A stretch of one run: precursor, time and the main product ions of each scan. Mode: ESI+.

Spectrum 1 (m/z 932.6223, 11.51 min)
mz,intensity
65.0392,7
130.9329,6
153.1330,6
165.7980,6
166.1289,5
268.2425,5
324.2660,6
498.1751,6
557.2644,6
569.4517,7
693.4465,11
713.2353,21
752.5191,100
872.4782,12

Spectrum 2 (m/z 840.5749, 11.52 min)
mz,intensity
85.0374,4
184.0730,5
211.9234,100
211.9437,6
211.9521,7
211.9602,10
211.9761,5
267.8961,4
379.2208,4
382.1734,4
563.5034,29
617.8989,4
709.5384,4
781.4996,4

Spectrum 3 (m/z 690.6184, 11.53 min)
mz,intensity
170.0576,38
521.4559,100

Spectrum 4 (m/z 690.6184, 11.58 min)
mz,intensity
170.0576,37
521.4561,100

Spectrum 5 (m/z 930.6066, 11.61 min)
mz,intensity
211.9190,100
211.9320,20
211.9393,19
211.9484,16
211.9567,7
211.9647,8
211.9729,6
308.6822,4
487.1133,4
650.8978,4
702.1420,5
734.4689,23
754.1966,5
760.9482,4

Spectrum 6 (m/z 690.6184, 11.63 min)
mz,intensity
170.0576,38
521.4561,100

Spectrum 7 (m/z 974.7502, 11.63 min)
mz,intensity
87.9708,4
98.0721,4
184.0737,6
196.2159,3
211.9118,20
211.9252,100
211.9602,7
211.9684,6
211.9762,5
324.3890,4
752.5190,6
778.4612,13
964.6002,4

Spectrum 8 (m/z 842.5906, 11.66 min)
mz,intensity
95.0934,3
124.9762,4
183.8094,5
184.0733,52
236.2941,4
307.2471,4
453.0161,4
563.5012,8
564.5081,31
565.5101,100
575.5036,7
653.2903,5
712.9071,15

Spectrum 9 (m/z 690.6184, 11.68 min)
mz,intensity
170.0576,36
521.4559,100
549.4783,11

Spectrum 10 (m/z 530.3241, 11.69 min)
mz,intensity
73.0289,4
165.0907,4
211.9247,100
211.9432,13
211.9518,8
211.9601,7
211.9681,8
211.9765,7
359.2059,18
377.8446,4
485.3471,8
495.4409,8
508.1183,4
517.0847,4

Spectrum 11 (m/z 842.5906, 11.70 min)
mz,intensity
184.0733,100
563.5023,12
564.5054,12
565.5098,53
575.5020,4
712.9299,6
808.5806,3

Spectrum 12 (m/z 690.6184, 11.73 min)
mz,intensity
170.0576,12
521.4561,31
547.4717,10
548.4751,14
549.4778,100

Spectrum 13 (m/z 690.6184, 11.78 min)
mz,intensity
170.0576,3
521.4563,9
547.4717,11
548.4753,13
549.4780,100

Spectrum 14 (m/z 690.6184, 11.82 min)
mz,intensity
170.0577,4
521.4564,10
547.4719,10
548.4753,13
549.4780,100

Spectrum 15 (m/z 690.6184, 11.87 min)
mz,intensity
170.0576,7
211.9196,3
521.4563,19
547.4720,11
548.4753,13
549.4782,100

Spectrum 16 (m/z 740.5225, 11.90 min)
mz,intensity
67.9025,4
72.0813,100
73.0846,22
192.0031,60
433.2316,17
459.2472,22
467.3718,17
483.3671,8
534.6367,4
571.4697,17
599.4937,7
712.7437,11
712.8063,5
740.5132,71

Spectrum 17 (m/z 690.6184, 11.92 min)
mz,intensity
170.0577,18
521.4563,51
547.4716,11
548.4754,13
549.4783,100

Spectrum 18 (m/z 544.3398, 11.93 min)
mz,intensity
211.9214,100
211.9346,17
211.9428,21
211.9515,16
211.9598,9
211.9681,14
211.9765,5
406.8411,4
447.7333,4

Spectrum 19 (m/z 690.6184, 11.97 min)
mz,intensity
170.0576,24
521.4562,70
547.4717,12
548.4758,12
549.4782,100
575.4982,2

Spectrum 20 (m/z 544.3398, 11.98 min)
mz,intensity
121.1261,4
211.7762,100
211.7892,46
269.2682,5
287.3268,5
421.8581,5
466.4733,5
524.3677,5
538.8963,5

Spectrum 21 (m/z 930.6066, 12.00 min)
mz,intensity
211.9134,54
211.9277,100
211.9379,25
211.9473,22
211.9560,23
211.9648,24
211.9730,12
211.9820,10
261.0251,5
441.6950,6
507.8801,6
734.4591,12
790.8586,5
832.5080,8

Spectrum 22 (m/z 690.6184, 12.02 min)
mz,intensity
170.0576,12
521.4562,31
547.4713,9
548.4750,16
549.4783,100

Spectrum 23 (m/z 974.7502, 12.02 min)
mz,intensity
180.8098,4
211.9204,100
211.9427,18
211.9517,20
211.9605,21
211.9691,14
211.9778,6
217.2126,4
287.6927,4
336.0206,4
402.7101,4
422.8739,4
509.5009,4
949.1566,4

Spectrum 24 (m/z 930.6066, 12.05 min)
mz,intensity
78.9800,4
79.8760,3
157.9926,4
345.6578,3
442.1801,3
462.8268,4
522.0316,3
653.3062,4
708.2022,4
713.0143,7
734.4610,14
772.2037,4
815.6682,4
832.5074,100

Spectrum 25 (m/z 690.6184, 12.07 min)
mz,intensity
170.0576,10
521.4566,27
547.4713,10
548.4749,13
549.4785,100

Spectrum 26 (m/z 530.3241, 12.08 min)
mz,intensity
133.0861,5
211.9241,100
211.9380,17
211.9476,22
211.9567,23
211.9656,23
211.9745,15
211.9836,5
257.2114,7
359.2059,33
458.0265,4
481.3777,4
485.3485,6
495.4405,17

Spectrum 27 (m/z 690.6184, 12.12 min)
mz,intensity
170.0576,16
521.4565,46
547.4717,12
548.4752,15
549.4785,100
575.4987,3

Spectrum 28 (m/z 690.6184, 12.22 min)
mz,intensity
50.9891,5
74.0731,5
81.9999,5
103.9942,5
122.1655,5
170.0577,35
352.6776,5
521.4565,87
547.4752,10
548.4747,11
549.4780,100
575.4985,7

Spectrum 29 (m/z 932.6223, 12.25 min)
mz,intensity
187.1550,4
211.9193,98
211.9337,19
211.9447,29
211.9545,34
211.9634,29
211.9726,17
211.9832,6
280.9608,4
638.7460,5
654.5984,5
719.4601,100
834.5010,16
880.4696,5

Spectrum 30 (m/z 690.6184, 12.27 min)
mz,intensity
170.0579,39
184.0730,6
211.9196,93
211.9336,17
211.9442,21
211.9534,24
211.9622,23
211.9714,15
521.4561,87
547.4704,13
548.4728,5
549.4781,100
575.4991,7
660.8164,4

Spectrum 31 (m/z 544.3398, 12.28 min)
mz,intensity
65.0849,3
192.8658,3
211.7717,14
211.7833,100
224.1988,3
235.8269,3
269.9389,3
353.7235,3
354.7339,3
359.7961,4
374.3528,4
420.8496,4

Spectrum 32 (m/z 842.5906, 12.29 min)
mz,intensity
64.9540,4
65.0429,3
86.0968,6
184.0734,22
457.3815,3
579.5254,3
580.5267,4
655.8308,3
659.5226,38
659.5811,4
659.6481,3
712.8160,7
783.5143,100
842.5868,35

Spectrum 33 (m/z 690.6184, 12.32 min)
mz,intensity
170.0576,19
184.0733,2
521.4562,69
535.4730,10
547.4706,16
548.4760,10
549.4786,100
575.5027,18

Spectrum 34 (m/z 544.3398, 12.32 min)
mz,intensity
51.0092,4
143.9545,4
211.9180,100
211.9315,28
211.9392,20
211.9484,19
211.9569,10
211.9648,9
211.9731,7
293.3225,4
346.1422,4

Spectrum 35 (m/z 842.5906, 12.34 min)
mz,intensity
184.0732,16
211.9221,100
211.9417,16
211.9503,12
211.9586,13
211.9751,7
578.5204,7
579.5258,16
580.5300,28
582.5342,15
653.5401,31
659.5241,26
783.5131,65
842.5877,26

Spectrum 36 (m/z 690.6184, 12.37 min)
mz,intensity
170.0576,8
391.2240,2
467.4086,5
521.4566,24
535.4723,39
547.4711,6
548.4744,3
549.4780,22
575.5032,100

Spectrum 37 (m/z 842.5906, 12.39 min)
mz,intensity
184.0735,2
266.0037,15
341.3045,4
342.3084,2
579.5258,2
580.5281,6
582.5334,5
651.5356,10
652.5368,15
653.5410,100
659.5197,2
783.5137,15
842.5858,6

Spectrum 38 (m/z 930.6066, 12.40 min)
mz,intensity
211.9031,9
211.9125,64
211.9264,100
211.9369,25
211.9528,18
211.9604,16
211.9692,9
352.2085,5
448.1594,6
489.9401,5
515.9875,6
522.4575,6
575.5048,6
819.6980,6

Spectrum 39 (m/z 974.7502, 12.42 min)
mz,intensity
92.8988,6
211.9152,100
211.9290,59
211.9378,31
211.9462,13
211.9543,11
211.9626,19
338.3674,6
469.4188,6
506.8114,6
638.3114,6
739.7073,6
770.7563,6
823.3001,6

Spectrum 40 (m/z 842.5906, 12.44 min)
mz,intensity
168.0266,3
266.0034,100
341.3047,3
342.3080,4
577.5190,20
580.5268,3
599.4985,3
651.5345,12
652.5381,14
653.5409,92
697.4762,3
712.8984,3
783.5128,7
842.5886,2

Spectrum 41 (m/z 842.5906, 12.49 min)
mz,intensity
168.0269,4
266.0034,100
577.5189,19
599.5021,4
651.5333,8
652.5377,12
653.5408,79
697.4771,2

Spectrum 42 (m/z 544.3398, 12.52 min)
mz,intensity
64.8943,4
73.8961,4
84.1148,4
110.8937,4
211.7719,27
211.7844,100

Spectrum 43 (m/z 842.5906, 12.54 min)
mz,intensity
265.0200,3
266.0035,50
341.3048,2
342.3082,3
577.5189,8
651.5347,10
652.5378,14
653.5409,100

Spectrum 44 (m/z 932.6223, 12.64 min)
mz,intensity
72.8840,4
211.9172,100
211.9308,28
211.9395,22
211.9488,20
211.9574,18
211.9658,10
211.9742,8
242.8005,4
311.3228,4
393.2581,4
736.4167,4

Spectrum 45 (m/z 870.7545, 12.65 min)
mz,intensity
98.9399,4
164.0390,5
164.8241,5
184.0732,43
385.8085,5
460.3422,6
487.4069,4
520.3118,5
610.5765,100
712.7556,10
790.7726,5
801.2114,5
823.7623,5

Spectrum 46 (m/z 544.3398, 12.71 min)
mz,intensity
50.8989,4
56.0646,5
56.9761,4
60.0814,36
92.9783,4
148.8596,5
211.9130,33
211.9271,100
211.9370,20
211.9468,18
211.9552,19
211.9637,13
211.9722,14

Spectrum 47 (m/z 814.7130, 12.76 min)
mz,intensity
141.9499,2
184.0732,23
201.9534,2
270.2284,3
301.8304,2
341.3056,11
342.3078,20
343.3120,9
535.5617,2
627.5349,15
628.5364,19
629.5407,100

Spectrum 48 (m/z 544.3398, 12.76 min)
mz,intensity
57.9562,5
60.0814,34
67.9748,6
163.8490,4
175.9251,4
198.1557,6
211.7726,49
211.7854,100
216.9948,5
289.1251,5
320.9756,5

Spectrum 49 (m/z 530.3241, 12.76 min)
mz,intensity
230.1826,2
257.2109,34
258.2143,45
259.2173,30
291.2312,2
311.2582,17
312.2608,35
313.2635,33
359.2064,12
485.3475,3
495.4316,100

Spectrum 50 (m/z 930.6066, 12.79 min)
mz,intensity
115.0994,4
211.9110,35
211.9251,100
211.9446,13
211.9532,18
211.9615,19
211.9702,8
235.8992,5
303.1143,4
378.1696,4
500.3145,5
804.2501,4
828.9264,5

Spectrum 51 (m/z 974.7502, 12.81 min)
mz,intensity
211.9100,63
211.9241,100
211.9345,28
211.9431,22
211.9517,23
211.9600,17
211.9683,18
211.9772,7
368.4129,6
507.6830,5
517.7778,5
572.5174,7
743.2861,5
788.2650,7

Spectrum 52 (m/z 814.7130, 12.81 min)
mz,intensity
184.0732,11
203.1792,4
341.3052,15
342.3085,13
343.3120,7
627.5344,12
628.5370,18
629.5406,100

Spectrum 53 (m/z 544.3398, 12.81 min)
mz,intensity
52.0123,4
60.0814,6
74.0416,4
170.8921,3
190.8031,4
211.7701,13
211.7823,100
283.8989,3
340.9755,4
357.7901,4
366.2147,4
380.2466,3
505.1627,4

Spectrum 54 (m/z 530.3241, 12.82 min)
mz,intensity
229.1797,5
230.1835,5
257.2110,25
258.2144,41
259.2172,22
311.2579,15
312.2612,31
313.2640,27
340.2924,4
341.2945,5
359.2067,3
493.4247,2
494.4278,2
495.4313,100

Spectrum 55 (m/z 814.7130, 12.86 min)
mz,intensity
184.0733,5
203.1794,3
341.3049,15
342.3082,19
343.3111,8
627.5330,10
628.5385,17
629.5406,100

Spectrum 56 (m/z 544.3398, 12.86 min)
mz,intensity
52.9445,5
66.0119,4
98.1296,4
100.8620,4
211.7710,43
211.7838,100
287.8189,4
343.6670,5

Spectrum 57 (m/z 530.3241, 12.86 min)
mz,intensity
211.9203,12
211.9337,3
229.1796,6
230.1833,5
257.2108,20
258.2144,28
259.2173,17
311.2579,10
312.2610,19
313.2638,21
340.2917,5
341.2952,6
493.4243,3
495.4314,100

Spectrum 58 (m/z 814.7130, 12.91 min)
mz,intensity
184.0733,4
203.1797,2
341.3049,13
342.3082,20
343.3112,9
627.5342,12
628.5380,17
629.5410,100

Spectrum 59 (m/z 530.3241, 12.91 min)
mz,intensity
73.0289,3
229.1799,8
230.1825,2
257.2113,18
258.2149,16
259.2172,9
284.2298,3
311.2582,7
312.2612,23
313.2635,15
341.2955,3
359.2063,11
485.3461,3
495.4319,100

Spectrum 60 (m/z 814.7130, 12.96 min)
mz,intensity
184.0732,3
203.1795,3
211.9179,9
341.3047,14
342.3081,20
343.3110,9
627.5341,12
628.5377,18
629.5409,100

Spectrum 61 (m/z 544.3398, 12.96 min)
mz,intensity
50.8952,4
71.0414,6
101.9907,5
163.1455,6
211.7712,52
211.7841,100
218.9016,5
456.1852,6

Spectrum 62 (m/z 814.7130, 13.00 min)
mz,intensity
184.0732,4
203.1796,3
204.1826,2
270.2295,2
341.3049,14
342.3082,19
343.3110,10
627.5347,12
628.5379,18
629.5409,100

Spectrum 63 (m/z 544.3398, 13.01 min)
mz,intensity
90.9331,5
101.1367,4
204.8154,5
211.7710,43
211.7838,100
232.2740,5
249.2327,5
263.7505,5
273.2012,5
456.9443,5

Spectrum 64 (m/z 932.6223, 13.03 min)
mz,intensity
77.8868,6
77.9156,6
149.0505,6
170.8324,5
211.9133,100
211.9270,53
211.9358,24
211.9434,9
211.9514,11
211.9594,9
211.9676,10
239.0800,5
531.9182,5
670.5162,6

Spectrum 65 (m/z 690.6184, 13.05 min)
mz,intensity
549.4871,100
575.5027,52

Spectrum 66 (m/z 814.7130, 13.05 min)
mz,intensity
184.0733,4
203.1794,2
204.1834,3
341.3050,17
342.3080,20
343.3108,11
627.5338,13
628.5374,19
629.5408,100

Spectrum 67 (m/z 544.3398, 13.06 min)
mz,intensity
67.9577,3
67.9988,4
211.7706,21
211.7830,100
224.8215,4
239.0044,4
431.9141,4

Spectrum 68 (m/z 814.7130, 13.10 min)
mz,intensity
184.0734,4
203.1796,3
204.1826,3
341.3050,14
342.3081,18
343.3113,9
627.5345,12
628.5375,17
629.5406,100

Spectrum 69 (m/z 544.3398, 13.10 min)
mz,intensity
69.8875,6
74.9631,4
204.9377,5
211.9113,46
211.9248,100
211.9504,10
211.9584,8
211.9666,7
211.9747,5
253.1608,6
306.1244,4
393.4724,5
394.0108,5
477.3869,5

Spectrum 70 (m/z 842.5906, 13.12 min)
mz,intensity
87.8946,3
90.9702,3
152.0209,4
153.8492,4
170.7930,4
184.0732,15
211.9206,100
211.9486,7
211.9569,7
211.9647,5
236.9723,3
464.2643,4
575.5012,5
680.7795,4

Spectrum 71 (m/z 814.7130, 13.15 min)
mz,intensity
184.0735,6
203.1795,3
341.3047,12
342.3082,17
343.3107,9
627.5339,11
628.5372,14
629.5410,100

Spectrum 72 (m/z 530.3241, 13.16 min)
mz,intensity
65.0023,4
133.0859,5
165.0908,4
177.1120,3
178.1671,3
257.2107,4
291.2315,6
313.2729,3
359.2057,21
393.9482,3
474.2772,5
474.3130,100
485.3474,11
495.4366,15

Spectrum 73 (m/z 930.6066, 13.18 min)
mz,intensity
211.9093,13
211.9228,27
211.9335,6
211.9487,3
211.9571,3
734.4702,100

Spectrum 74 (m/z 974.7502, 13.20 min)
mz,intensity
144.9147,3
175.1410,3
191.0811,4
211.9195,100
211.9467,6
211.9550,11
240.1810,4
278.7988,3
529.3568,4
734.4674,14
784.4742,4

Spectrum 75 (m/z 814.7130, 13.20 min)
mz,intensity
184.0733,10
341.3042,16
342.3083,19
343.3116,9
627.5348,10
628.5369,17
629.5410,100

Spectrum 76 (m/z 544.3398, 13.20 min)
mz,intensity
70.9194,4
88.0554,4
184.0735,4
211.7695,24
211.7820,100
218.0989,4
251.8244,4
355.2838,17
445.2992,5
476.3610,4

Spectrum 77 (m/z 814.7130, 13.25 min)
mz,intensity
184.0732,16
341.3052,13
342.3077,15
343.3118,8
575.5027,9
627.5330,10
628.5369,16
629.5410,100

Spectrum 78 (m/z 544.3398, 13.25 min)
mz,intensity
53.0404,5
73.9272,6
74.0604,6
89.0351,6
112.8826,6
211.7733,100
211.7862,67
355.2843,73
383.3157,12

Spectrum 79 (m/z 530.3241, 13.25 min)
mz,intensity
73.0287,5
133.0855,8
211.9033,7
211.9121,30
211.9255,100
211.9365,13
211.9517,8
211.9596,8
257.2112,5
359.2048,25
438.4348,5
474.3124,32
485.3473,17
495.4396,9

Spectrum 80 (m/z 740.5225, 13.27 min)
mz,intensity
72.0813,100
120.9662,7
164.0082,54
165.0117,5
166.0127,5
192.0396,8
313.2738,3
577.5091,8
597.4865,3
598.4884,3
599.4938,35
696.4628,3
697.4676,24
740.5154,95

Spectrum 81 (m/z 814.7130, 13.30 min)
mz,intensity
116.0707,7
184.0733,27
203.1797,5
204.1827,2
236.0293,12
341.3047,16
342.3075,19
343.3104,9
375.2716,2
575.5016,20
627.5358,11
628.5383,18
629.5407,100

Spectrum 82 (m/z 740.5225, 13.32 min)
mz,intensity
72.0813,81
120.9662,8
164.0083,70
165.0118,8
166.0124,6
192.0394,5
577.5097,13
597.4847,4
598.4873,7
599.4928,40
696.4642,3
697.4680,36
712.6508,2
740.5142,100

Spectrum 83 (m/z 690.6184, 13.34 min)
mz,intensity
549.4871,100
575.5029,12

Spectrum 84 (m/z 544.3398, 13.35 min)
mz,intensity
74.0537,5
153.8782,5
184.0734,24
211.7715,51
211.7845,100
339.8602,5
355.2843,81
368.7072,5
383.3151,48
393.0277,5
404.8698,5
423.4163,5
481.5828,6

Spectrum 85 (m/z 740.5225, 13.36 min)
mz,intensity
72.0813,88
120.9663,7
164.0082,59
165.0118,8
166.0127,5
192.0394,5
211.9189,24
211.9380,3
211.9545,2
577.5100,10
598.4890,3
599.4932,37
697.4688,32
740.5148,100

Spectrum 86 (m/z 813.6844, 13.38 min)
mz,intensity
95.0859,5
116.0707,100
117.0741,11
134.9815,3
184.0733,5
203.1796,4
211.9188,11
236.0293,61
237.0332,8
341.3047,24
342.3082,19
578.5233,3
600.5042,4
628.5375,33

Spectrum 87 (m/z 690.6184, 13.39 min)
mz,intensity
549.4872,100
575.5029,14

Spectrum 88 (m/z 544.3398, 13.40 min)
mz,intensity
54.9505,4
184.0731,5
189.1911,4
211.7752,100
306.8219,4
355.2843,35
383.3164,17

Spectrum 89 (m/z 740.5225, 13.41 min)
mz,intensity
72.0813,96
120.9662,5
164.0083,53
165.0116,6
166.0126,2
192.0392,5
577.5105,7
598.4896,5
599.4940,33
697.4660,20
712.7639,4
712.8312,2
740.5158,100

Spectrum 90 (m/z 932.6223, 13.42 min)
mz,intensity
170.1669,5
211.9000,5
211.9087,24
211.9224,100
211.9327,17
211.9501,15
211.9585,9
211.9667,9
211.9751,5
438.5181,4
469.4275,4
522.1784,4
834.5219,79
840.2463,4

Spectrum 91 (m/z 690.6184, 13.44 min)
mz,intensity
211.9209,2
549.4873,100
575.5031,15

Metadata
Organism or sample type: Saccharomyces cerevisiae
Mass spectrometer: Q Exactive
Method: LC-MS PRM, Q Exactive HF, C18 reverse phase
Material: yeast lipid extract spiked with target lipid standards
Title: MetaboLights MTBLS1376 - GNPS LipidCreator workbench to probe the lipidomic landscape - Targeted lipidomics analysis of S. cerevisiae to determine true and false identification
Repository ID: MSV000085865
